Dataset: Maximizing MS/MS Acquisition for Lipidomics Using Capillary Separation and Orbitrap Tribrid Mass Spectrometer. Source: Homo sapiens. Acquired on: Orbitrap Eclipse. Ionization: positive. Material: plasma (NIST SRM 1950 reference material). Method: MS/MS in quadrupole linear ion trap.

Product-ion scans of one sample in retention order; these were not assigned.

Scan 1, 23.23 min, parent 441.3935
71.001 6% / 81.032 6% / 83.044 8% / 95.101 10% / 97.059 10% / 99.060 100% / 109.094 6% / 111.043 6% / 123.083 5% / 125.102 12% / 134.992 7% / 149.118 4% / 158.954 25% / 171.084 6% / 181.107 7% / 189.068 4% / 199.141 6% / 247.178 5% / 265.125 6% / 315.220 7% / 341.318 7% / 352.124 33% / 381.069 8% / 381.386 12% / 385.024 5%

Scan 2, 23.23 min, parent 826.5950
184.107 100% / 549.479 7% / 643.525 25% / 767.480 9%

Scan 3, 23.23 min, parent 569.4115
95.071 7% / 240.977 8% / 242.012 7% / 255.013 12% / 255.929 11% / 256.914 7% / 323.059 29% / 324.009 46% / 324.967 6% / 326.110 6% / 337.093 9% / 338.084 16% / 339.028 11% / 340.041 17% / 405.187 40% / 406.211 100% / 407.222 9% / 408.177 27% / 420.252 8% / 421.096 6% / 422.159 20% / 458.333 12% / 487.231 11% / 488.289 91% / 489.391 6% / 490.266 34% / 513.337 7% / 514.368 64%

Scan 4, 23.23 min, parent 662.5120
85.985 5% / 184.056 100% / 427.380 5% / 428.115 8% / 496.799 8% / 538.963 10% / 606.405 8% / 620.824 6%

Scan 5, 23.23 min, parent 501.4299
56.910 14% / 58.969 6% / 74.045 19% / 74.939 4% / 85.060 5% / 95.027 7% / 96.961 4% / 102.079 5% / 121.103 5% / 151.096 5% / 158.973 13% / 160.979 5% / 165.072 21% / 179.154 9% / 191.092 7% / 203.075 14% / 233.117 5% / 271.255 24% / 277.116 7% / 295.057 4% / 333.195 26% / 381.292 14% / 389.134 52% / 415.101 5% / 417.283 8% / 427.310 13% / 445.277 100% / 483.450 6%

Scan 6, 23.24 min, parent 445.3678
56.941 13% / 69.033 6% / 71.014 13% / 72.983 27% / 81.022 7% / 83.047 7% / 91.030 20% / 95.036 5% / 97.102 8% / 111.079 6% / 139.114 23% / 140.090 7% / 149.009 25% / 165.069 9% / 167.020 15% / 185.036 18% / 186.081 10% / 193.023 6% / 203.113 70% / 204.109 40% / 225.090 10% / 241.067 5% / 307.306 8% / 324.972 7% / 333.106 7% / 341.016 16% / 358.958 100% / 389.180 10%

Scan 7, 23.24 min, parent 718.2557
146.926 16% / 184.005 15% / 258.195 66% / 259.203 100% / 573.529 8% / 595.578 32%

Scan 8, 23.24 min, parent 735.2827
184.003 15% / 258.234 78% / 259.240 100% / 259.802 6% / 719.359 38%

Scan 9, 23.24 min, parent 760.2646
69.022 16% / 71.057 47% / 72.062 13% / 81.042 62% / 82.050 16% / 83.071 46% / 85.121 43% / 95.003 100% / 96.085 24% / 97.110 27% / 110.128 16% / 111.093 7% / 124.074 11% / 125.073 10% / 137.137 14% / 184.060 89% / 185.100 24% / 186.014 8% / 238.209 12% / 239.182 49% / 240.259 50% / 257.299 11% / 298.955 9% / 300.225 48% / 301.242 77% / 522.062 51% / 522.914 9% / 523.287 9%

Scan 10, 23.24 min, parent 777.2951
86.110 15% / 146.941 36% / 183.988 5% / 573.558 27% / 595.510 100% / 719.553 44%

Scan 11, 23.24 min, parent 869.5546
79.067 9% / 85.093 49% / 86.890 12% / 95.076 12% / 101.927 8% / 123.017 9% / 127.118 9% / 175.904 8% / 184.100 58% / 185.192 8% / 190.783 7% / 202.070 10% / 202.904 7% / 269.084 12% / 279.231 8% / 293.349 7% / 403.201 8% / 451.539 9% / 452.734 10% / 488.247 7% / 609.603 100% / 636.173 10% / 686.630 22% / 694.108 12% / 809.756 12% / 813.378 7% / 826.075 7% / 851.664 14%

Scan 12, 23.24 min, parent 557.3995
333.179 17% / 371.219 6% / 389.224 23% / 417.294 6% / 427.272 6% / 445.266 33% / 471.258 5% / 473.438 100% / 475.310 23% / 501.312 33% / 539.432 4%

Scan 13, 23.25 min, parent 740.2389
86.120 9% / 87.091 6% / 147.009 8% / 184.114 100% / 185.005 12% / 254.038 4% / 313.373 6% / 327.251 6% / 328.269 5% / 535.020 5% / 535.692 4% / 557.529 7% / 616.959 10% / 681.423 6% / 722.384 10%

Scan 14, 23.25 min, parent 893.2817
86.100 100% / 94.951 7% / 110.915 15% / 161.189 12% / 183.992 20% / 210.927 9% / 219.152 8% / 237.213 19% / 240.069 7% / 284.970 16% / 305.929 14% / 314.348 8% / 458.691 7% / 479.327 13% / 525.909 8% / 589.786 11% / 601.989 7% / 609.072 7% / 630.388 7% / 645.486 11% / 645.981 11% / 652.308 9% / 684.602 7% / 705.995 8% / 724.041 7% / 782.245 14% / 803.658 10% / 832.735 7%

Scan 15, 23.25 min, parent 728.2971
184.064 100% / 185.063 17% / 286.326 26%

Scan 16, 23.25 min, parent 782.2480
183.837 100% / 502.462 7% / 520.457 8%

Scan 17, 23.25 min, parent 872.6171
86.107 10% / 146.940 4% / 184.113 100% / 621.488 20% / 745.626 8% / 804.650 13%

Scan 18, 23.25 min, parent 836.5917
184.059 100% / 185.110 20% / 186.015 8% / 222.088 7% / 575.473 4% / 576.574 30%

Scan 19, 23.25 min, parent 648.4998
81.095 7% / 102.111 8% / 183.992 100% / 185.034 10% / 264.278 6% / 331.100 12% / 333.164 8% / 337.139 7% / 351.210 14% / 387.328 26% / 389.207 9% / 405.269 11% / 407.388 9% / 443.259 9% / 445.175 42% / 445.535 16% / 461.486 17% / 473.358 30% / 475.275 10% / 501.306 71% / 525.339 8% / 536.323 8% / 548.482 9% / 555.370 15% / 556.971 7% / 557.432 64% / 592.373 9% / 613.422 62%

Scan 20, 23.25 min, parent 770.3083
81.046 7% / 83.110 4% / 97.118 5% / 146.995 33% / 184.135 68% / 186.082 4% / 314.244 49% / 314.698 12% / 339.313 5% / 394.897 4% / 418.804 4% / 469.935 11% / 470.306 8% / 587.347 17% / 587.733 12% / 624.401 15% / 645.520 7% / 646.531 100% / 646.992 6% / 752.441 4%

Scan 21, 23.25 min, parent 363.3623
57.032 37% / 69.088 5% / 71.017 7% / 80.972 5% / 83.118 5% / 85.041 5% / 89.042 4% / 95.128 6% / 97.054 4% / 123.104 9% / 125.080 4% / 148.993 100% / 181.030 4% / 251.061 27% / 307.075 13%

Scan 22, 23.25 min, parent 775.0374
184.114 100% / 223.151 20% / 239.086 16% / 293.084 13% / 297.138 10% / 355.828 21% / 371.118 10% / 383.678 11% / 383.980 14% / 399.802 13% / 424.690 12% / 425.876 17% / 467.324 10% / 475.949 19% / 481.815 14% / 482.838 26% / 509.853 65% / 513.777 17% / 525.815 10% / 541.725 39% / 542.105 18% / 563.838 18% / 577.927 37% / 590.852 16% / 604.912 28% / 674.821 11% / 715.003 43% / 732.880 11%

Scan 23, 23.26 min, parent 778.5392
146.991 39% / 184.120 7% / 573.592 29% / 595.542 100% / 719.510 42%

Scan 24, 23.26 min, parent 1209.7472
126.110 14% / 138.034 5% / 143.989 5% / 186.027 8% / 204.148 12% / 252.304 8% / 264.218 100% / 264.818 4% / 282.327 12% / 502.514 11% / 504.566 8% / 520.622 19% / 682.639 4% / 844.627 6%

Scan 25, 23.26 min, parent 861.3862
80.999 8% / 83.064 5% / 95.080 5% / 109.109 7% / 184.066 17% / 263.231 5% / 265.264 9% / 502.270 5% / 601.555 100%

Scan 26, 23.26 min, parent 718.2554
146.914 32% / 184.171 76% / 185.046 17% / 185.850 6% / 258.314 36% / 259.269 100% / 260.223 83% / 260.714 6% / 574.544 18% / 595.430 5% / 596.477 57%

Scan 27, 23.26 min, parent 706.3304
85.031 10% / 128.034 9% / 184.065 38% / 185.029 17% / 314.316 100%

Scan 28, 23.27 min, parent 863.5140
85.991 34% / 99.018 9% / 102.003 12% / 104.033 11% / 109.085 12% / 146.934 30% / 197.032 12% / 264.280 100% / 265.289 47% / 266.093 9% / 283.347 11% / 335.259 16% / 338.875 8% / 339.346 97% / 477.537 9% / 501.249 10% / 521.560 23% / 525.225 9% / 573.884 9% / 595.464 30% / 603.489 73% / 622.421 12% / 719.558 34% / 720.416 10% / 746.570 18% / 778.558 48% / 805.443 31% / 805.779 31%

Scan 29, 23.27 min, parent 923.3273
84.929 11% / 104.116 19% / 109.093 8% / 120.873 8% / 174.871 8% / 201.156 8% / 265.065 10% / 279.802 8% / 280.890 25% / 296.896 17% / 302.924 8% / 315.008 24% / 325.081 100% / 339.122 8% / 350.087 12% / 465.299 8% / 502.296 31% / 524.694 17% / 543.150 10% / 619.005 19% / 622.527 13% / 623.390 10% / 648.925 9% / 663.504 14% / 684.134 12% / 744.409 9% / 787.250 16% / 792.199 10%

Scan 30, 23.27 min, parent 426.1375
56.981 11% / 58.924 8% / 69.034 15% / 84.915 22% / 95.067 8% / 100.987 24% / 109.119 9% / 111.036 7% / 120.960 10% / 123.133 10% / 183.851 10% / 201.875 9% / 210.947 6% / 218.092 7% / 225.202 9% / 227.120 6% / 228.015 6% / 229.035 100% / 231.010 13% / 270.814 18% / 271.122 31% / 289.098 7% / 349.189 22% / 355.317 9% / 355.772 24% / 356.209 7% / 369.769 7% / 370.395 16%

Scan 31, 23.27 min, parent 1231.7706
93.027 14% / 146.919 43% / 149.065 13% / 198.178 22% / 203.930 12% / 264.089 37% / 265.246 42% / 266.321 20% / 443.115 17% / 444.298 17% / 502.212 100% / 502.598 33% / 503.391 44% / 504.079 15% / 521.627 14% / 595.197 14% / 595.555 23% / 599.626 31% / 600.419 12% / 621.539 83% / 622.541 31% / 684.491 19% / 745.446 35% / 747.557 22% / 804.367 13% / 804.864 15% / 839.562 12% / 1090.664 13%

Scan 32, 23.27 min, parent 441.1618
56.920 9% / 68.972 6% / 81.004 4% / 83.051 4% / 95.053 8% / 99.049 100% / 109.142 8% / 111.099 5% / 121.047 5% / 135.091 8% / 153.185 4% / 158.966 15% / 181.090 12% / 247.260 5% / 329.123 4% / 352.150 35% / 381.420 10% / 385.215 4%

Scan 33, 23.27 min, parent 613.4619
89.064 20% / 95.037 13% / 102.086 9% / 110.968 13% / 134.978 10% / 183.988 9% / 284.090 16% / 296.875 13% / 302.025 9% / 327.237 11% / 328.323 13% / 332.748 10% / 356.190 13% / 359.220 11% / 383.756 31% / 388.265 9% / 416.204 11% / 444.652 9% / 446.349 27% / 447.284 14% / 468.429 10% / 474.367 10% / 502.282 29% / 503.219 55% / 557.331 11% / 558.417 18% / 559.357 100% / 559.976 22%

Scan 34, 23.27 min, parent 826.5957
86.034 13% / 146.963 20% / 184.049 23% / 623.584 9% / 645.515 100% / 769.444 28%

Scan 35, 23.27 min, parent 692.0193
184.071 47% / 184.983 12% / 185.972 14% / 195.088 7% / 256.036 7% / 354.731 16% / 370.700 9% / 382.445 20% / 382.834 15% / 383.753 25% / 386.802 7% / 400.014 7% / 424.292 10% / 424.988 15% / 439.692 22% / 467.285 9% / 481.916 19% / 508.787 29% / 509.112 8% / 515.120 7% / 523.831 18% / 524.477 10% / 524.888 8% / 550.985 100% / 551.952 16% / 582.876 14% / 632.899 13% / 633.398 8%

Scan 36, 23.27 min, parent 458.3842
70.967 8% / 88.007 24% / 89.057 6% / 95.113 9% / 102.070 4% / 109.078 15% / 119.032 5% / 127.155 100% / 130.902 6% / 139.085 8% / 153.078 21% / 181.016 43% / 185.196 11% / 189.033 5% / 194.128 4% / 203.028 32% / 244.929 5% / 265.163 6% / 283.034 5% / 308.267 75% / 311.268 5% / 315.239 15% / 345.914 5% / 375.465 5% / 401.175 5% / 402.154 25% / 441.308 6%

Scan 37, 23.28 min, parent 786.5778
86.095 7% / 184.074 100% / 185.054 41% / 186.101 40% / 187.088 9%

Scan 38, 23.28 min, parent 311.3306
54.962 12% / 56.984 25% / 58.977 4% / 69.020 28% / 71.088 11% / 73.035 20% / 83.090 21% / 85.110 7% / 91.001 17% / 97.098 17% / 109.132 5% / 221.103 76% / 225.030 38% / 226.997 5% / 238.952 100%

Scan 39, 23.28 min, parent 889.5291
91.042 5% / 104.086 4% / 119.058 65% / 133.128 14% / 146.974 35% / 184.066 10% / 226.037 5% / 251.080 5% / 259.938 5% / 297.144 5% / 319.219 6% / 465.102 6% / 481.252 5% / 502.370 6% / 502.671 4% / 503.286 10% / 504.429 4% / 506.966 7% / 516.187 5% / 563.257 4% / 567.609 6% / 570.668 7% / 599.576 16% / 621.540 100% / 629.372 6% / 745.572 71% / 804.573 86% / 804.997 8%

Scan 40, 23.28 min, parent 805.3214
146.975 40% / 184.080 5% / 600.598 27% / 621.547 15% / 622.151 5% / 622.573 100% / 746.579 41%

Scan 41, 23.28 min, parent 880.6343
86.114 16% / 103.996 11% / 184.101 21% / 256.191 5% / 264.284 18% / 265.168 10% / 282.218 16% / 283.973 13% / 300.309 22% / 308.140 11% / 318.285 13% / 322.089 7% / 431.016 4% / 443.258 6% / 502.390 52% / 518.430 13% / 520.545 15% / 538.575 100% / 556.440 31% / 556.948 5% / 571.429 4% / 599.585 6% / 602.383 5% / 603.549 18% / 697.751 7%

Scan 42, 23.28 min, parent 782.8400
86.862 84% / 100.871 12% / 104.909 19% / 106.039 18% / 107.045 26% / 118.835 7% / 125.937 31% / 127.974 34% / 185.885 17% / 263.204 5% / 337.142 6% / 443.314 10% / 502.419 87% / 520.394 100% / 599.549 43%

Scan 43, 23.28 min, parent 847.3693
88.079 9% / 184.046 6% / 250.248 100% / 264.170 17% / 268.272 8% / 488.497 9% / 665.473 6% / 830.552 4% / 830.855 5%

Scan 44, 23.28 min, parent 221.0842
57.003 5% / 72.971 19% / 74.971 6% / 90.966 19% / 93.047 14% / 121.007 4% / 148.975 100% / 177.083 5% / 209.019 4%

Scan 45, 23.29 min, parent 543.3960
68.878 4% / 104.121 22% / 105.027 6% / 183.877 27% / 184.193 34% / 185.072 12% / 207.214 4% / 265.324 5% / 376.104 5% / 377.317 4% / 431.174 5% / 432.263 42% / 432.796 12% / 433.340 100% / 488.401 22% / 489.351 67% / 499.530 7% / 509.474 8% / 527.413 23%

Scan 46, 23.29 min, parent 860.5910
86.046 13% / 124.925 6% / 183.826 7% / 184.140 100% / 185.047 25% / 186.037 6% / 262.212 14% / 264.259 10% / 464.418 9%

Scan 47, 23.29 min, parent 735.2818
86.050 6% / 123.142 9% / 183.986 69% / 185.021 6% / 258.314 7% / 260.325 15% / 311.376 11% / 367.947 5% / 368.345 100% / 394.321 6% / 451.191 4% / 551.216 5% / 719.366 8% / 720.194 5%

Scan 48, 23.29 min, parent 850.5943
86.096 15% / 184.104 100% / 250.246 26% / 251.238 22% / 251.993 5% / 268.169 7% / 270.187 7% / 298.842 4% / 355.186 5% / 443.325 4% / 467.295 4% / 490.511 5% / 491.547 4% / 502.025 5% / 502.434 68% / 526.445 8% / 570.248 12% / 599.583 6% / 667.584 6% / 745.445 5% / 804.593 15%

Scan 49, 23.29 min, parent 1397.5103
461.961 6% / 462.678 15% / 463.028 7% / 489.546 6% / 490.717 24% / 504.731 12% / 521.889 11% / 532.722 16% / 546.811 10% / 547.747 11% / 572.950 13% / 573.742 5% / 574.760 29% / 588.834 23% / 589.857 25% / 591.886 11% / 607.847 9% / 616.081 14% / 616.876 100% / 630.825 14% / 647.902 24% / 648.897 48% / 674.983 13% / 675.996 93% / 690.091 7% / 757.992 7% / 799.996 9% / 821.989 8%

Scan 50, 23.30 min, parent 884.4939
86.077 23% / 104.061 5% / 162.912 6% / 184.059 39% / 241.982 39% / 258.036 6% / 259.993 7% / 263.186 5% / 267.927 5% / 282.922 17% / 284.072 8% / 285.970 41% / 289.204 5% / 352.054 6% / 443.216 8% / 502.410 100% / 516.982 4% / 546.282 5% / 558.151 13% / 599.465 6% / 602.609 7% / 624.501 5% / 722.446 4% / 840.661 6%

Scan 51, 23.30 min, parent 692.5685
86.045 5% / 184.032 100% / 185.055 41% / 186.033 34% / 187.039 5%
